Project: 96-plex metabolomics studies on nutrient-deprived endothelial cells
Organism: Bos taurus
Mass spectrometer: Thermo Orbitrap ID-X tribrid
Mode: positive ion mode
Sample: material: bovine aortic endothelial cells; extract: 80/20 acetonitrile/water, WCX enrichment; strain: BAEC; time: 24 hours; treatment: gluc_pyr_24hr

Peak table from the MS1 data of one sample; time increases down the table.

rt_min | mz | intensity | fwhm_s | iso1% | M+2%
18.55 | 297.350 | 2.6e5 | 11 | - | -
18.55 | 301.176 | 1.7e5 | 14 | - | -
18.55 | 299.349 | 1.6e5 | 8 | - | -
18.55 | 303.288 | 1.2e5 | 8 | - | -
18.55 | 303.359 | 1.2e5 | 9 | - | -
18.55 | 299.206 | 1.1e5 | 19 | - | -
18.55 | 300.240 | 9.9e4 | 5 | - | -
18.55 | 255.227 | 4.8e5 | 6 | - | -
18.56 | 261.334 | 1.8e5 | 8 | - | -
18.58 | 297.325 | 3.6e5 | 8 | - | -
18.58 | 296.330 | 2.4e5 | 13 | - | -
18.58 | 255.227 | 5.2e5 | 5 | - | -
18.58 | 253.220 | 4.9e5 | 3 | - | -
18.58 | 252.298 | 1.2e5 | 3 | - | -
18.59 | 253.214 | 6.6e5 | 4 | - | -
18.59 | 257.323 | 1.2e5 | 9 | - | -
18.60 | 300.240 | 1.9e5 | 5 | - | -
18.60 | 296.421 | 1.2e5 | 14 | - | -
18.61 | 255.227 | 7.1e5 | 3 | - | -
18.61 | 256.683 | 2.6e5 | 11 | 17 | -
18.61 | 260.354 | 1.4e5 | 14 | - | -
18.63 | 294.306 | 5.4e5 | 8 | - | -
18.63 | 299.349 | 1.3e5 | 16 | - | -
18.63 | 301.358 | 1.1e5 | 11 | 18 | -
18.63 | 255.326 | 1.5e5 | 12 | - | -
18.64 | 260.702 | 1.5e5 | 9 | - | -
18.66 | 299.234 | 2.1e5 | 11 | - | -
18.66 | 302.225 | 1.4e5 | 11 | - | -
18.66 | 253.220 | 7.0e5 | 5 | - | -
18.66 | 247.236 | 2.5e5 | 13 | - | -
18.66 | 251.279 | 1.4e5 | 4 | - | -
18.66 | 247.260 | 1.1e5 | 13 | - | -
18.66 | 250.295 | 1.0e5 | 10 | - | -
18.66 | 258.317 | 1.0e5 | 11 | - | -
18.66 | 256.169 | 9.9e4 | 13 | - | -
18.68 | 295.275 | 8.6e5 | 6 | - | -
18.68 | 300.240 | 2.3e5 | 8 | - | -
18.68 | 299.237 | 2.3e5 | 13 | - | -
18.68 | 255.658 | 1.2e5 | 10 | 25 | -
18.68 | 250.205 | 1.2e5 | 13 | - | -
